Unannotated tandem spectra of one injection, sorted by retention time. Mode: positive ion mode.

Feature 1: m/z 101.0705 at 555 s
101.2941(1711) 101.0721(10000)

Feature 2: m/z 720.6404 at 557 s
720.6336(7319) 706.4933(3914) 701.0876(3840) 686.1714(5220)
675.5687(4783) 673.6738(3623) 652.5425(3840) 642.5163(4058)
612.7115(3767) 570.7197(3840) 559.7595(4348) 537.4202(3840)
523.3788(3914) 505.3138(3840) 450.2553(3914) 417.2023(3984)
415.8026(3696) 407.0526(3984) 395.0143(4565) 392.0919(3623)
375.2672(4492) 373.2366(3914) 283.2787(10000) 283.2495(5654)
255.2311(7246) 233.2327(5073) 227.2002(4131) 216.9272(4492)
213.1086(4204) 191.0736(4856) 190.9017(6377) 175.1336(4492)
140.0691(6304) 125.1313(3696) 123.1158(4131) 115.0683(3914)

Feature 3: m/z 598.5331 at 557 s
596.5167(4182) 583.4206(4819) 583.2015(3728) 580.5284(6274)
555.5110(3999) 542.6683(5000) 512.7142(5181) 504.6705(3909)
435.7742(3909) 425.3300(4092) 418.6897(5361) 411.3756(3818)
404.9176(3909) 396.7943(4182) 392.8994(4546) 380.3716(3818)
378.7992(4092) 360.0136(5093) 285.8080(4182) 284.8137(4363)
283.8085(4272) 280.2637(10000) 280.2263(6362) 277.1896(4456)
268.2667(4456) 261.2509(5908) 260.8429(4456) 242.9932(3728)
242.8569(3999) 237.9898(3728) 231.0972(4363) 229.0949(4092)
226.9493(4182) 218.9199(5093) 191.0241(3728) 179.0218(6089)

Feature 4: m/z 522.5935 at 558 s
522.5983(10000) 520.6267(784) 520.5831(2206) 519.4254(980)
518.7234(1471) 513.1198(711) 508.5547(735) 485.2910(662)
395.7972(980) 381.3366(1396) 358.8267(1005) 354.8761(907)
339.0141(662) 316.8522(833) 298.3510(1666) 296.3182(1495)
284.8243(858) 284.3414(735) 270.3153(1127) 269.2968(883)
268.9870(1103) 260.9330(735) 252.8719(1495) 242.8974(1348)
231.8051(662) 226.9485(1103) 208.9109(1495) 190.9153(1422)
188.9527(1348) 188.9008(1030) 186.9034(1127) 184.8887(2598)
183.8772(760) 162.9059(1741) 158.9592(1005) 90.9733(858)

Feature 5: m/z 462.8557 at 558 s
434.6920(2896) 421.3464(5264) 388.1030(3684) 376.2848(5923)
365.2418(4080) 354.9398(789) 346.3742(4473) 337.2083(6841)
314.8842(7632) 313.1089(5132) 296.8660(6577) 270.3091(7500)
269.1598(5791) 242.2967(8813) 226.9492(5659) 195.9685(5000)
184.8868(3420) 173.8916(6445) 158.9628(6709) 113.1381(10000)
107.9714(6445) 107.8516(6055) 89.0683(8159) 80.9455(8423)

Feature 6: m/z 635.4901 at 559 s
635.4909(6835) 633.3970(5202) 591.6143(6426) 581.3071(5611)
576.4965(6325) 444.3778(5510) 420.8242(5611) 405.3221(5611)
387.8603(5714) 336.7631(5611) 333.9490(5714) 311.2262(6224)
301.7221(6935) 298.8570(10000) 298.7563(6835) 294.2276(6734)
289.2465(5611) 271.1628(6020) 269.7124(5202) 257.1767(8062)
233.1721(5510) 233.0295(6935) 227.1944(6633) 226.9539(5101)
224.0322(5714) 185.1357(7445) 184.8868(5305) 173.1538(7143)
170.1371(5611) 163.9071(5916) 158.9692(5510) 158.0807(6935)
147.1151(5714) 133.0883(5714) 117.0946(6325) 115.1106(8874)

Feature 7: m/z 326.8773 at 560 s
325.2809(3333) 300.8561(3105) 286.9100(2803) 284.8110(3711)
281.9030(2273) 269.9073(3711) 261.8845(3105) 255.0484(3560)
251.9781(2424) 243.8961(4395) 239.9846(4395) 216.8923(2500)
210.8892(3940) 187.8668(5151) 171.0850(2954) 168.0304(3940)
158.9578(10000) 91.8686(1364) 90.9742(3484)

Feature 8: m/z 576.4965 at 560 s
576.5027(10000) 573.9400(4019) 573.6638(4019) 553.3975(4644)
547.4446(5088) 536.3798(4285) 535.5330(2947) 534.6271(3303)
526.8323(3660) 510.4980(3750) 498.8865(3840) 482.7370(3035)
468.3726(4731) 448.3848(2856) 442.8748(3660) 413.3824(4375)
410.7631(3572) 407.9279(3125) 352.8083(3572) 350.7874(4644)
340.3259(4465) 298.8698(5356) 286.9184(4285) 284.8076(4375)
283.2665(3303) 270.8716(4465) 264.8817(4822) 255.2326(5000)
255.0928(5806) 243.9365(5000) 242.8603(5537) 232.9567(3215)
184.8950(5537) 132.9875(4019) 109.1023(5981) 80.9437(3035)

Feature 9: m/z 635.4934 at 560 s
633.4453(2893) 632.3684(2646) 627.4741(2844) 621.8891(2500)
560.6259(2451) 544.4208(2500) 421.7751(2549) 399.0154(2598)
356.7774(3381) 345.2357(2598) 342.7764(2844) 328.8789(2646)
300.8389(2402) 298.7304(2991) 284.8097(2942) 283.2531(2991)
281.1992(4019) 272.1843(3235) 249.1931(3235) 245.1115(3137)
243.1709(2451) 239.0862(2549) 233.1722(2744) 215.1305(2793)
214.1621(4019) 211.1053(2793) 178.9879(3579) 175.1285(3284)
173.1546(10000) 163.1446(2893) 157.1274(3481) 118.0927(3381)
117.0953(4167) 115.1123(3677) 101.0923(2646) 99.0794(2402)

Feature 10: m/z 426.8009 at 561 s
425.2978(3264) 424.4823(3469) 381.3886(4082) 380.8414(4185)
378.8345(3164) 358.1569(4897) 311.8264(4695) 310.8302(4185)
284.8077(3979) 265.7982(6021) 259.9323(3469) 257.3139(4185)
227.9592(4897) 226.9548(5410) 202.9197(1021) 192.8945(4592)
191.0299(3877) 184.8842(919) 155.0833(5918) 141.0781(612)
90.9751(10000)

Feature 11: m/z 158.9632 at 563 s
135.9776(2375) 112.0856(2708) 90.9751(10000)

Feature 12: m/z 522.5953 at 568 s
522.5974(10000) 520.6258(1068) 520.5712(1902) 503.4827(1261)
476.6838(876) 475.7814(1025) 469.2477(983) 462.8446(1068)
456.8339(897) 353.2707(833) 352.9020(1089) 352.8012(1025)
342.7646(876) 336.8063(833) 317.8468(1367) 316.8233(961)
304.8269(940) 302.8241(1324) 299.3367(1175) 298.3379(897)
296.8620(897) 280.9020(1089) 270.3143(1304) 265.1595(961)
252.8777(2136) 235.1246(1111) 226.9500(1902) 216.9242(1025)
208.9211(1025) 206.9174(1218) 206.8974(1196) 191.8984(940)
190.8999(2136) 183.1013(1004) 135.1186(1154) 87.0442(1304)

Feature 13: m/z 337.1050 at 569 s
329.9753(8169) 316.1304(6999) 300.8177(3001) 281.7892(8169)
252.8716(7665) 241.0510(10000) 208.9127(9669) 168.0611(9502)
159.0267(8001) 91.9162(4001) 80.9454(7503)

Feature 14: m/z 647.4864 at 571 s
647.4827(10000) 645.4689(3071) 644.5282(3071) 641.4095(3928)
638.0056(4929) 630.6107(3000) 607.3168(3928) 558.1345(3713)
522.4343(4285) 482.2091(3713) 481.3888(3357) 429.2718(3643)
410.7759(3428) 367.2473(3215) 350.8101(3286) 342.8724(3928)
309.8674(3713) 304.9182(4929) 303.9920(4072) 284.8214(3572)
282.8186(3286) 281.1795(3215) 280.2136(3000) 271.1370(5498)
252.2088(3357) 205.1006(3000) 200.9481(3142) 184.8817(3071)
175.1340(3713) 162.0497(3000) 149.0579(3999) 148.9342(6069)
132.9877(3572) 113.1024(3787) 107.9612(3000) 90.9792(4785)

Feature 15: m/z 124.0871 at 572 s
124.0860(10000) 109.0316(453)

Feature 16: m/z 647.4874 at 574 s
647.4827(10000) 645.9317(2279) 645.5629(1730) 645.4568(3250)
644.5303(1561) 631.9273(1646) 560.9731(1519) 547.0483(1519)
518.8448(2405) 496.9426(1772) 459.2804(2152) 449.2937(1519)
424.0473(1941) 410.8231(2236) 392.2451(2109) 391.2457(3501)
352.8188(1561) 344.8510(1688) 342.8677(1561) 342.7683(2742)
337.2552(2659) 326.8121(1941) 320.8629(1561) 315.1837(2617)
310.2830(3501) 301.0624(2068) 260.8363(1561) 249.8741(1941)
246.9601(2996) 243.9391(1519) 214.9989(2700) 204.9889(3206)
184.8784(3882) 138.1347(2152) 105.0009(2109) 99.0835(2532)

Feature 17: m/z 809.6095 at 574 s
809.6205(8184) 807.5582(9595) 807.3507(5654) 806.3795(5757)
800.8680(4949) 792.6249(4849) 767.5016(5049) 766.7088(6162)
696.4363(4749) 693.5958(4949) 671.4357(5254) 622.7012(4849)
559.4062(8989) 418.7138(5962) 415.2754(5859) 388.2865(5352)
373.1326(5757) 369.4247(5859) 359.2744(7578) 309.2404(7373)
302.2260(5962) 298.7352(5962) 272.1991(9292) 269.2409(4849)
247.0882(4949) 233.1808(5352) 200.9503(5254) 185.1326(5962)
175.1308(10000) 159.1369(7173) 157.1046(6968) 130.0894(5454)
117.0914(8384) 115.1159(9497) 115.0704(5557) 96.9246(5254)

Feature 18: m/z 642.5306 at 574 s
642.5359(3333) 639.5662(3833) 579.4623(3167) 574.4581(6084)
569.3617(4583) 533.8219(3916) 524.7982(3916) 520.4263(4167)
515.9102(3916) 509.8773(5332) 477.3786(3167) 473.7543(3501)
467.3721(4583) 402.7959(5249) 370.7823(3333) 351.2671(3250)
317.8610(4500) 315.2719(5332) 313.2755(3999) 309.2159(3750)
306.8852(3333) 295.2101(3250) 289.1784(4084) 279.2220(3916)
271.2606(3501) 267.0566(3916) 250.9153(3000) 241.1342(2834)
239.2542(6084) 200.9559(4250) 183.2144(4917) 162.9031(4333)
158.9539(4666) 148.9361(5166) 139.1083(10000) 136.1141(4167)

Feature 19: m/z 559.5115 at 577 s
559.5184(10000) 557.4507(4673) 556.6083(3645) 526.7408(3457)
516.6923(3179) 513.7142(4861) 513.0927(4019) 494.7344(2991)
453.7678(5049) 452.3799(3552) 451.5262(6167) 426.8116(4207)
411.3637(5049) 395.2476(5327) 390.7903(3457) 388.9729(3926)
344.7740(4207) 342.2942(4019) 339.2410(4861) 324.8784(4485)
309.8844(2991) 308.9018(3738) 304.8205(3645) 300.8076(3552)
285.9527(5513) 284.8343(3083) 282.8382(3364) 282.2267(3831)
275.1514(5703) 242.8446(5142) 230.9855(3926) 223.8923(3645)
218.9200(3831) 190.0234(6167) 134.9779(3645) 90.9809(5703)

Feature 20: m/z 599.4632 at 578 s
599.4603(801) 597.2656(1068) 492.7378(965) 472.9117(924)
431.9319(780) 430.9164(1129) 414.6726(924) 413.3822(842)
412.3647(2156) 411.4122(1704) 411.3664(10000) 385.9051(1376)
362.9355(1273) 353.9217(1315) 332.0662(842) 325.9902(862)
317.1707(780) 295.9008(801) 295.1832(1068) 271.2184(883)
265.9017(822) 257.9966(945) 239.7351(903) 239.0860(945)
237.1626(842) 226.9547(1252) 219.2083(924) 210.9117(1129)
201.1310(883) 200.9506(1191) 199.7968(1027) 197.0051(1315)
190.0145(924) 184.8841(862) 164.9242(1396) 158.9534(924)

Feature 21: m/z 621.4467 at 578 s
621.4503(10000) 619.5023(3333) 619.4636(4148) 614.4550(3333)
582.5347(3408) 507.3853(3186) 489.7637(2964) 488.7831(3926)
452.7605(3186) 451.3488(3333) 420.8976(2815) 412.3603(2815)
375.1365(2964) 363.0415(6445) 333.8363(3259) 328.9580(3259)
326.8809(3110) 288.8348(3630) 286.9015(2742) 286.8510(3853)
285.8094(3777) 284.8219(2964) 283.8522(4666) 252.1579(6592)
242.9345(3259) 218.9141(3186) 216.9222(3259) 198.8650(4814)
190.9336(3630) 190.8988(4888) 184.8884(4221) 150.9324(3853)
140.0668(4148) 135.0033(2742) 117.0924(4741) 90.9752(3333)

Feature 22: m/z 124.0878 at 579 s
124.1569(902) 124.1148(1421) 124.0862(10000) 124.0373(979)
123.9687(1285) 123.0922(1804) 123.0606(518)

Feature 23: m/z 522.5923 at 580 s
522.5955(10000) 520.5774(868) 520.3952(1074) 520.2852(1859)
474.5114(1033) 473.8534(868) 451.7321(1074) 436.6619(1157)
396.8727(950) 384.8037(868) 383.3077(1198) 368.9621(1033)
358.8182(971) 356.8026(868) 352.8035(868) 346.8803(1053)
340.7834(1095) 298.3494(1116) 291.0235(950) 284.8182(971)
271.3160(1074) 263.1608(1074) 258.8204(868) 250.2510(1095)
243.9451(847) 220.9419(1095) 216.9247(2231) 190.8995(2025)
188.9058(1136) 184.8836(889) 175.9550(1095) 158.9599(1281)
148.9335(971) 133.0834(1157) 129.0890(1053) 80.9506(1198)

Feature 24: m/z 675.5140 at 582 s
675.5186(10000) 672.4807(2081) 672.0435(2123) 662.9117(2367)
605.3568(2408) 562.5090(1919) 522.6871(1877) 495.9193(2081)
490.8765(2081) 437.8761(1959) 386.8071(2163) 377.2704(1877)
370.2198(2163) 364.1212(2000) 360.7491(2081) 356.2849(2081)
342.8492(2490) 339.2807(2163) 336.9193(2123) 321.2483(3960)
300.7865(2205) 297.2792(2449) 284.8104(1919) 283.2722(2408)
283.2485(3550) 281.8490(2041) 255.2256(2571) 233.0108(2123)
230.1490(1877) 226.9573(2000) 220.9125(1919) 216.9284(2245)
185.8934(2898) 175.1281(2654) 125.1378(3511) 115.0789(3264)

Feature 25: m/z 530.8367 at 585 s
524.2375(3196) 515.2504(3770) 488.7993(3032) 487.3675(3032)
403.0747(4180) 364.9596(2788) 364.0790(4099) 362.9458(4673)
362.9193(7212) 361.2284(3032) 359.7413(4590) 358.7390(3032)
348.9047(2622) 342.7789(3442) 326.8871(4343) 296.3344(2952)
278.2723(2377) 265.9107(4263) 258.8203(5327) 226.9496(10000)
197.0799(3936) 191.9122(3525) 190.0194(3606) 171.1364(4753)
159.9704(3442) 158.9629(6147) 153.0913(3032) 133.0902(5576)
132.9802(2869) 111.0876(5327) 80.9506(5493)

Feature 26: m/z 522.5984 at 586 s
522.5930(10000) 520.5780(1989) 520.1447(1355) 503.4511(1440)
492.4674(1556) 464.0982(1729) 430.9150(1326) 429.8839(1700)
382.3391(1671) 358.8051(1584) 356.9078(1412) 354.9279(1844)
353.8086(1470) 338.9583(1815) 320.8626(1556) 299.3477(1584)
298.3519(1787) 291.8243(1470) 290.8234(1470) 288.8334(1671)
270.3072(3630) 268.3020(1383) 266.8484(1499) 252.8743(1412)
250.9245(1296) 250.2573(1326) 226.9494(2219) 218.9201(1556)
216.9218(3342) 215.1182(1412) 200.8599(1412) 190.9014(2133)
158.9656(3313) 88.9649(1584) 82.9463(1412) 80.9460(1527)

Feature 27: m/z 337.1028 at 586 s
337.1060(10000) 275.9460(3428) 242.8440(3071) 223.1012(4429)
195.0701(3787) 188.8921(4929) 185.8932(2786) 168.9899(3572)
151.0932(2930) 132.9848(3572) 98.9192(4285)

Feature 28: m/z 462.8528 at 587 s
460.4740(2820) 460.2821(1880) 446.2060(4016) 395.3379(2051)
393.0447(1282) 385.2175(6152) 326.8911(4102) 294.9334(2820)
270.3119(3589) 265.1918(3503) 252.8904(3162) 232.9077(3162)
227.9827(2478) 227.9540(4443) 226.9533(10000) 224.0943(5981)
222.8758(3589) 211.0355(2991) 183.2063(4956) 177.7821(513)
158.9915(4187) 158.9667(8804) 127.1428(4871) 114.9893(1282)
95.0877(4614) 90.9871(6240) 90.9799(3931) 90.9769(4016)

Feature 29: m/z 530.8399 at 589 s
528.3794(3462) 524.0108(1538) 518.9536(5000) 490.8812(4385)
489.8203(3230) 403.2669(2615) 378.8105(1230) 363.9279(2076)
362.9274(1692) 354.7820(4846) 339.6874(461) 326.8985(3154)
296.9889(4077) 296.8622(4385) 295.0940(4385) 277.7988(4231)
267.7361(3154) 247.9766(2693) 242.9311(3845) 229.9591(2693)
226.9555(10000) 216.9271(3616) 190.0185(4692) 159.9933(5615)
158.9665(4307) 103.0726(3845)

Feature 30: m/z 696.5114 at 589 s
694.5124(6129) 694.2296(7312) 694.0291(8277) 693.5309(8817)
693.1328(8277) 692.4916(5592) 598.4509(5376) 530.8774(5161)
467.3249(5807) 420.7747(5482) 362.9464(6344) 358.7471(5592)
347.2807(5807) 346.7808(10000) 311.3065(9248) 309.2300(5807)
307.1988(5267) 301.7251(6344) 292.9159(5376) 287.6997(7312)
272.1976(6019) 252.8810(6235) 231.1968(7633) 227.2000(5698)
226.9517(5055) 218.9257(5913) 216.9183(6344) 186.8868(5807)
185.1434(9350) 173.1740(6019) 173.1555(6235) 168.0379(6772)
135.1140(6990) 129.9874(7093) 116.1155(5482) 115.1183(5267)

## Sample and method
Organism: Homo sapiens
Instrument: maXis
Sample: time: week 0.5; material: skin swab, Foot; clinical group: healthy; treatment: personal products before study; method: C18 positive ESI, maXis Q-TOF
Title: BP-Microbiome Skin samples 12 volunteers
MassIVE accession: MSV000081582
